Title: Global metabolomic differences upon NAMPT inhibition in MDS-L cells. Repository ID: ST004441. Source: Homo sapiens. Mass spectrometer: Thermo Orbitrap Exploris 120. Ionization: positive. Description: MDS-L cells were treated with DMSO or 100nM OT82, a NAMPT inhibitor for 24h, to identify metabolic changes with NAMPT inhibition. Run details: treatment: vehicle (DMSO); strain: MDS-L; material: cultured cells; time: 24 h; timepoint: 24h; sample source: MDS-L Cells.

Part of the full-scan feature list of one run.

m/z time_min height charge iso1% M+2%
127.039 4.41 4.3e5 - - -
87.506 4.41 6.6e4 - - -
249.957 4.41 5.5e4 - - -
78.500 4.41 5.5e4 - - -
110.009 4.41 3.1e4 - - -
162.076 4.41 2.8e4 - - -
119.029 4.41 1.6e5 - - -
173.985 4.41 4.6e4 - - -
106.022 4.41 3.2e4 - - -
145.986 4.41 2.7e4 - - -
99.011 4.42 3.4e5 - - -
143.959 4.42 7.9e4 - - -
86.060 4.42 3.6e4 - - -
357.449 4.42 3.2e4 - - -
119.536 4.42 3.2e4 - - -
161.096 4.42 2.8e4 - - -
157.086 4.42 2.7e4 - - -
98.014 4.42 3.9e5 - - -
173.081 4.42 3.4e4 - - -
189.980 4.42 2.7e4 - - -
143.070 4.42 2.7e4 - - -
137.964 4.42 4.2e4 - - -
249.970 4.42 3.3e4 - - -
172.153 4.42 3.1e4 - - -
173.165 4.42 3.0e4 - - -
169.006 4.42 2.9e4 - - -
193.999 4.42 2.7e4 - - -
172.097 4.42 2.7e4 - - -
120.026 4.43 3.8e4 - - -
370.355 4.43 3.3e4 - - -
149.023 4.43 3.2e4 - - -
117.982 4.43 2.6e4 - - -
126.972 4.43 4.1e5 - - -
133.927 4.43 3.5e4 - - -
253.216 4.43 3.4e4 - - -
138.495 4.43 3.4e4 - - -
69.495 4.43 3.4e4 - - -
109.101 4.43 2.7e4 - - -
86.506 4.44 3.0e4 - - -
183.102 4.44 2.6e4 - - -
236.957 4.44 3.4e4 - - -
74.531 4.44 3.0e4 - - -
143.959 4.45 7.9e4 - - -
127.039 4.45 4.2e5 - - -
113.029 4.45 6.3e4 - - -
301.976 4.45 4.8e4 - - -
181.996 4.46 8.7e4 - - -
78.500 4.46 3.9e4 - - -
100.033 4.46 2.7e4 - - -
89.003 4.46 3.3e4 - - -
137.483 4.46 3.0e4 - - -
251.929 4.46 2.7e4 - - -
101.060 4.46 3.8e4 - - -
200.991 4.46 3.8e4 - - -
104.031 4.46 3.1e4 - - -
264.873 4.46 2.7e4 - - -
112.520 4.47 1.1e5 - - -
78.500 4.47 4.7e4 - - -
172.996 4.47 4.4e4 - - -
160.965 4.47 2.8e4 - - -
101.012 4.47 9.6e4 - - -
179.991 4.47 3.0e4 - - -
181.988 4.48 6.9e4 - - -
143.959 4.48 6.8e4 - - -
113.029 4.48 5.8e4 - - -
233.470 4.48 3.4e4 - - -
371.950 4.48 3.5e4 - - -
68.993 4.49 4.5e5 - - -
112.520 4.49 1.1e5 - - -
86.097 4.49 3.0e4 - - -
185.989 4.49 2.9e4 - - -
490.818 4.49 2.9e4 - - -
117.026 4.49 2.8e4 - - -
181.996 4.49 8.9e4 - - -
119.029 4.50 1.0e5 - - -
274.901 4.50 2.8e4 - - -
120.027 4.51 4.8e4 - - -
78.500 4.51 2.8e4 - - -
166.086 4.51 2.8e4 - - -
185.092 4.51 2.7e4 - - -
101.012 4.51 1.0e5 - - -
306.892 4.51 3.2e4 - - -
224.128 4.51 2.9e4 - - -
154.086 4.51 2.6e4 - - -
200.991 4.51 3.7e4 - - -
86.506 4.51 2.6e4 - - -
143.959 4.52 8.1e4 - - -
72.937 4.52 3.7e4 - - -
115.964 4.52 3.3e5 - - -
108.015 4.52 3.0e4 - - -
113.030 4.53 4.7e4 - - -
155.967 4.53 3.1e4 - - -
141.055 4.53 2.7e4 - - -
119.517 4.53 4.2e4 - - -
89.003 4.53 2.9e4 - - -
206.938 4.53 2.8e4 - - -
70.013 4.54 3.0e5 - - -
67.996 4.54 2.7e4 - - -
91.542 4.54 2.6e4 - - -
68.993 4.54 4.2e5 - - -
181.996 4.54 5.6e4 - - -
252.944 4.54 3.1e4 - - -
78.500 4.55 4.7e4 - - -
79.997 4.55 3.2e4 - - -
74.531 4.55 2.7e4 - - -
112.520 4.56 8.0e4 - - -
87.505 4.56 3.2e4 - - -
159.006 4.56 2.7e4 - - -
299.889 4.56 2.7e4 - - -
119.029 4.57 8.5e4 - - -
181.996 4.58 6.0e4 - - -
112.520 4.58 5.0e4 - - -
87.506 4.58 3.1e4 - - -
115.964 4.59 2.8e5 - - -
92.504 4.59 3.3e4 - - -
120.027 4.59 2.9e4 - - -
140.070 4.59 2.8e4 - - -
200.991 4.59 2.6e4 - - -
101.011 4.59 7.7e4 - - -
241.216 4.59 2.6e4 - - -
100.014 4.60 1.8e5 - - -
112.520 4.60 7.7e4 - - -
143.959 4.60 8.9e4 - - -
112.021 4.60 3.1e4 - - -
129.018 4.60 2.8e4 - - -
100.014 4.61 1.9e5 - - -
101.012 4.61 7.2e4 - - -
351.437 4.61 2.9e4 - - -
158.972 4.61 2.6e4 - - -
172.996 4.62 4.7e4 - - -
274.901 4.62 3.0e4 - - -
331.284 4.62 3.0e4 - - -
256.264 4.62 2.9e4 - - -
231.916 4.63 3.1e4 - - -
79.520 4.63 2.7e4 - - -
171.100 4.63 2.7e4 - - -
96.553 4.63 2.7e4 - - -
110.009 4.64 3.2e4 - - -
118.029 4.64 2.6e4 - - -
113.030 4.64 4.3e4 - - -
172.996 4.64 3.7e4 - - -
88.503 4.64 2.7e4 - - -
119.029 4.65 3.6e4 - - -
69.994 4.65 3.4e4 - - -
185.092 4.65 2.8e4 - - -
94.547 4.65 2.8e4 - - -
200.991 4.65 2.7e4 - - -
302.896 4.66 3.1e4 - - -
140.071 4.66 3.0e4 - - -
101.011 4.67 6.4e4 - - -
86.506 4.69 4.0e4 - - -
281.248 4.69 2.9e4 - - -
101.012 4.69 7.6e4 - - -
101.060 4.69 4.8e4 - - -
111.044 4.69 3.8e4 - - -
74.032 4.69 2.7e4 - - -
466.817 4.70 3.4e4 - - -
172.996 4.70 3.0e4 - - -
112.520 4.72 6.2e4 - - -
113.029 4.72 3.1e4 - - -
259.402 4.73 2.8e4 - - -
200.991 4.73 2.6e4 - - -
112.520 4.74 6.4e4 - - -
119.029 4.75 4.5e4 - - -
111.044 4.75 3.6e4 - - -
141.055 4.76 2.7e4 - - -
119.029 4.77 4.2e4 - - -
172.996 4.78 2.9e4 - - -
120.027 4.79 3.0e4 - - -
97.534 4.80 2.9e4 - - -
173.081 4.80 3.5e4 - - -
156.102 4.80 2.8e4 - - -
153.959 4.81 2.7e4 - - -
119.029 4.82 4.2e4 - - -
88.503 4.83 3.0e4 - - -
357.952 4.83 2.8e4 - - -
96.553 4.83 2.6e4 - - -
101.012 4.84 7.8e4 - - -
155.081 4.84 2.7e4 - - -
119.029 4.85 4.8e4 - - -
155.993 4.85 4.0e4 - - -
140.070 4.86 2.8e4 - - -
97.534 4.86 3.9e4 - - -
87.506 4.86 3.2e4 - - -
270.910 4.87 2.7e4 - - -
172.996 4.88 3.2e4 - - -
92.504 4.89 3.6e4 - - -
191.001 4.89 2.6e4 - - -
182.081 4.90 2.9e4 - - -
120.027 4.91 2.6e4 - - -
79.997 4.92 3.5e4 - - -
89.011 4.92 2.9e4 - - -
98.016 4.93 3.7e4 - - -
129.055 4.95 7.1e4 - - -
101.012 4.95 6.4e4 - - -
111.530 4.95 3.1e4 - - -
252.886 4.97 4.0e4 - - -
